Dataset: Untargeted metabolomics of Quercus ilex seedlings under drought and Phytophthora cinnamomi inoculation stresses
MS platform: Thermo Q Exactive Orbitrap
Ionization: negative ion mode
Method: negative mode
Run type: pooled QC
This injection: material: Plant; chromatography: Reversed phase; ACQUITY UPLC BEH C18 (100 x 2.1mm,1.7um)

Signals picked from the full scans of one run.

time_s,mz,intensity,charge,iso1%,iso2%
365,503.140,2.9e6,1,21,-
365,637.211,1.1e6,1,30,-
365,515.175,8.7e5,1,31,-
366,678.405,6.7e6,1,37,8
366,600.390,6.0e6,1,35,32
366,696.364,4.3e6,-,-,-
366,447.093,4.1e6,1,26,-
366,662.390,2.6e6,1,34,8
366,635.253,1.7e6,1,35,-
366,665.243,8.7e5,1,33,-
366,627.408,1.7e6,1,40,-
366,682.348,1.7e6,1,44,12
366,564.409,8.1e5,1,26,-
366,212.911,1.3e6,-,-,-
366,361.150,1.1e6,1,18,-
367,697.367,1.8e6,-,-,-
367,727.092,1.5e6,1,33,-
367,651.096,1.5e6,1,30,-
367,665.091,1.2e6,-,-,-
367,537.255,4.2e6,1,28,5
367,214.145,2.2e6,1,13,-
367,643.130,1.8e6,1,33,-
367,541.174,1.3e6,1,27,23
367,601.230,7.7e5,1,38,-
368,429.176,4.8e6,1,21,-
368,813.297,1.6e6,-,-,-
368,413.182,1.5e6,1,21,-
368,635.196,1.4e6,1,33,-
368,481.169,1.3e6,1,19,-
368,521.202,2.3e6,1,25,-
368,449.109,1.2e6,1,22,-
368,603.245,1.8e6,1,36,-
368,649.250,1.3e6,1,35,-
369,605.166,1.7e6,1,30,-
369,551.270,9.8e5,1,24,-
369,525.161,8.6e5,1,29,-
369,465.119,1.7e6,1,27,-
369,495.208,8.9e5,1,28,-
369,579.112,7.9e5,1,33,-
369,567.081,1.6e6,1,26,-
